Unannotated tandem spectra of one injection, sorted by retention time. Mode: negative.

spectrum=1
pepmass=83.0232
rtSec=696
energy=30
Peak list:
66.9574 | 8%
67.6815 | 5%
83.0232 | 100%

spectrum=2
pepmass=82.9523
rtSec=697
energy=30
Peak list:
66.9574 | 4%
82.9523 | 100%

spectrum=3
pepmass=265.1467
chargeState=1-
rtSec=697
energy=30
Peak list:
96.9583 | 33%
265.1469 | 100%

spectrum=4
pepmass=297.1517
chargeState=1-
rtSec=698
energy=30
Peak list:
183.0112 | 1%
197.0272 | 1%
297.1517 | 100%

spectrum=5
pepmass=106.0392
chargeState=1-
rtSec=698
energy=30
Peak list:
64.0175 | 11%
65.0128 | 17%
79.0284 | 1%
106.0392 | 100%

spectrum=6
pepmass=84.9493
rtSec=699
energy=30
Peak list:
57.9916 | 1%
68.9545 | 3%
84.9493 | 100%

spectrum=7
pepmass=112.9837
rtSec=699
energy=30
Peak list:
68.9940 | 100%
69.0327 | 9%
85.0277 | 10%
97.9295 | 11%
112.9838 | 4%

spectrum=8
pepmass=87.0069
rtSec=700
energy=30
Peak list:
59.0120 | 5%
72.9549 | 2%
87.0069 | 100%

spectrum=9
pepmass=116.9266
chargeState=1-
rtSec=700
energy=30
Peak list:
73.0277 | 3%
99.9239 | 15%
100.9240 | 2%
116.9266 | 100%

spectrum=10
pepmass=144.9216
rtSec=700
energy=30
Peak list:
51.0530 | 3%
77.0125 | 3%
80.9148 | 4%
81.0328 | 5%
83.0483 | 81%
84.0512 | 4%
99.0795 | 8%
99.9243 | 4%
100.9313 | 8%
101.0590 | 96%
101.9502 | 3%
102.0329 | 21%
102.0627 | 3%
105.0439 | 4%
115.9188 | 75%
116.9193 | 11%
118.0392 | 100%
127.0378 | 3%

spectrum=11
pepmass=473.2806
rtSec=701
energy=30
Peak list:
78.9572 | 1%
140.0094 | 1%
196.0363 | 3%
205.1585 | 1%
214.0476 | 1%
277.2161 | 30%
473.2809 | 100%

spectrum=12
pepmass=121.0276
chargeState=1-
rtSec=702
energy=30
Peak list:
66.0331 | 1%
67.0282 | 1%
93.0329 | 1%
94.0280 | 18%
95.0232 | 1%
108.0194 | 1%
121.0276 | 100%

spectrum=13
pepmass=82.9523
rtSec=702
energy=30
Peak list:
66.9575 | 4%
67.7347 | 2%
82.9523 | 100%

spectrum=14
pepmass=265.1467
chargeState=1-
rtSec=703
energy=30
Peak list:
96.9582 | 32%
265.1468 | 100%

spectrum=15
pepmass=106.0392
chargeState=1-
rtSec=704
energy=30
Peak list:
64.0175 | 11%
65.0127 | 19%
65.9967 | 1%
106.0392 | 100%

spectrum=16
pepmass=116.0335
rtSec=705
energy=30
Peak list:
73.0277 | 18%
99.9239 | 100%

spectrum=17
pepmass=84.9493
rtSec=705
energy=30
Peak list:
57.9915 | 1%
68.9545 | 4%
84.9494 | 100%

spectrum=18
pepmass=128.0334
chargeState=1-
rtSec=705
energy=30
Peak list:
57.0327 | 1%
82.0279 | 1%
85.0277 | 11%
101.0223 | 4%
128.0335 | 100%

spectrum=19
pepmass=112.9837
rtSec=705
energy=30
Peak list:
68.9940 | 100%
69.0328 | 8%
72.0071 | 2%
85.0276 | 8%
97.9296 | 14%
112.9839 | 7%

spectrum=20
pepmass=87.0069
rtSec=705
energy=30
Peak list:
66.8913 | 2%
87.0069 | 100%

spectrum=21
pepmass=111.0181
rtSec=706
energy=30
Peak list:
59.0122 | 9%
67.0283 | 5%
68.0123 | 2%
87.9718 | 1%
111.0181 | 100%

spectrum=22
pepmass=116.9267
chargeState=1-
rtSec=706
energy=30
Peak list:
73.0277 | 3%
99.9240 | 14%
100.9241 | 2%
116.9267 | 100%

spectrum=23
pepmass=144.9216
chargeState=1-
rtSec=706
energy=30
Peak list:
59.0118 | 4%
77.0123 | 6%
81.0330 | 6%
83.0484 | 93%
84.0518 | 4%
99.0797 | 4%
100.9316 | 20%
101.0589 | 100%
102.0330 | 10%
115.9189 | 89%
116.9189 | 7%
118.0393 | 93%

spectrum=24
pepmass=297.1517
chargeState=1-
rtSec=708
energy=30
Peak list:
183.0101 | 2%
197.0263 | 2%
297.1516 | 100%

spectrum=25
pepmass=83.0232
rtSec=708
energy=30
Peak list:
66.9574 | 9%
83.0232 | 100%

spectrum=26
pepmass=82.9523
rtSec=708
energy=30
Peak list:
66.9574 | 4%
67.6351 | 1%
82.9523 | 100%

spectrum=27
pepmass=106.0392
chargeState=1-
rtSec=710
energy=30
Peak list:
64.0175 | 12%
65.0128 | 18%
96.8327 | 2%
96.8395 | 2%
106.0392 | 100%

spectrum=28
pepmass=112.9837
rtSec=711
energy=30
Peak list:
68.9940 | 100%
69.0327 | 10%
85.0279 | 6%
97.9292 | 19%
112.9836 | 6%

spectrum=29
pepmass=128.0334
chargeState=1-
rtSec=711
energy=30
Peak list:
82.0279 | 2%
85.0276 | 10%
86.0228 | 1%
101.0225 | 3%
128.0334 | 100%

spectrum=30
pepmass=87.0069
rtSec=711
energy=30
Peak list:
59.0121 | 4%
59.0565 | 2%
87.0070 | 100%

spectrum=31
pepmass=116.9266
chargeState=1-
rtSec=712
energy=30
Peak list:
73.0276 | 3%
99.9239 | 15%
100.9241 | 2%
116.9266 | 100%

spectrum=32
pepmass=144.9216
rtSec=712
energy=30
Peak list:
77.0127 | 5%
80.9148 | 5%
83.0484 | 76%
99.0795 | 7%
100.9317 | 28%
101.0589 | 73%
101.9318 | 5%
102.0332 | 16%
115.9187 | 76%
116.9190 | 7%
118.0392 | 100%
119.0425 | 5%

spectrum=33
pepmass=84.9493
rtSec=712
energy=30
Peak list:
57.9918 | 1%
68.9545 | 4%
84.9494 | 100%

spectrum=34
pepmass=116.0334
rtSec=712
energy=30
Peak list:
73.0277 | 15%
99.9239 | 100%
100.9242 | 3%

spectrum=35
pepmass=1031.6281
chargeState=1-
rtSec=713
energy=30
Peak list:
224.0679 | 9%
242.0789 | 2%
253.2160 | 99%
254.2195 | 9%
478.2920 | 100%
479.2954 | 13%
538.3127 | 10%

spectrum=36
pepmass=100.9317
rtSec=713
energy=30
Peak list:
57.0328 | 15%
58.0280 | 8%
59.0120 | 4%
62.9096 | 2%
71.0120 | 2%
73.0276 | 11%
74.0228 | 4%
100.9317 | 100%

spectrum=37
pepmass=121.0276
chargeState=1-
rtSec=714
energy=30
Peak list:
66.0330 | 1%
67.0283 | 1%
93.0327 | 1%
94.0280 | 16%
108.0198 | 1%
121.0276 | 100%

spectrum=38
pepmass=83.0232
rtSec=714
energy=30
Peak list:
66.9575 | 12%
67.6335 | 5%
83.0232 | 100%

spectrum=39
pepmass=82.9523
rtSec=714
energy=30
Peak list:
66.9574 | 4%
82.9523 | 100%

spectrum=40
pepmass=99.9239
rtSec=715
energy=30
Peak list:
57.0329 | 5%
58.0283 | 1%
59.0123 | 1%
73.0278 | 3%
99.9240 | 100%

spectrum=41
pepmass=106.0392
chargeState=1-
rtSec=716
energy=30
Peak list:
64.0175 | 12%
65.0127 | 19%
96.8380 | 4%
106.0392 | 100%

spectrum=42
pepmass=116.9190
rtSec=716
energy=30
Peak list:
73.0277 | 22%
99.9239 | 100%
100.9242 | 16%

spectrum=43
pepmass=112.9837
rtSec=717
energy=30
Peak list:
68.9940 | 100%
69.0327 | 9%
71.0231 | 3%
85.0276 | 10%
97.9295 | 17%
112.9840 | 7%

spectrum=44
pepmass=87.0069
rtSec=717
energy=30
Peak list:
50.4960 | 2%
62.2914 | 2%
67.5359 | 27%
67.5399 | 13%
79.5881 | 2%
87.0069 | 100%

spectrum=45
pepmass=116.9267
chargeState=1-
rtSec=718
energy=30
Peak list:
73.0277 | 3%
99.9239 | 15%
100.9241 | 3%
116.9266 | 100%

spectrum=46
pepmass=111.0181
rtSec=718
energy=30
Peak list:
59.0121 | 9%
67.0282 | 4%
68.0123 | 4%
68.0234 | 1%
111.0182 | 100%

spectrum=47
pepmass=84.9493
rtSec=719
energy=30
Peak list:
57.9916 | 1%
68.9545 | 4%
84.9494 | 100%

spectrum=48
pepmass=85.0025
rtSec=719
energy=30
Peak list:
68.9545 | 34%
85.0025 | 100%

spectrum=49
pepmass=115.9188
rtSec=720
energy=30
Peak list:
73.0276 | 5%
99.9240 | 36%
100.9240 | 1%
115.9189 | 100%

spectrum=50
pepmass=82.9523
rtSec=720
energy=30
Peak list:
66.9575 | 5%
82.9523 | 100%

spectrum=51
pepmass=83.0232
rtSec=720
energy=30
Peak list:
66.9574 | 14%
67.6316 | 4%
83.0232 | 100%

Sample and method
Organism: Homo sapiens
Study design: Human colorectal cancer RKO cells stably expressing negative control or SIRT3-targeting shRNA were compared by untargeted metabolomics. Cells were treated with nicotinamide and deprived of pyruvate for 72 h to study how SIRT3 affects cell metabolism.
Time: 72 h pyruvate deprivation
Strain: RKO
Method: negative mode, HSS T3 reversed phase
Treatment: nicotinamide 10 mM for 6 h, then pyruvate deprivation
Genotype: SIRT3 knockdown (shSIRT3)
Material: colorectal cancer cells
Project: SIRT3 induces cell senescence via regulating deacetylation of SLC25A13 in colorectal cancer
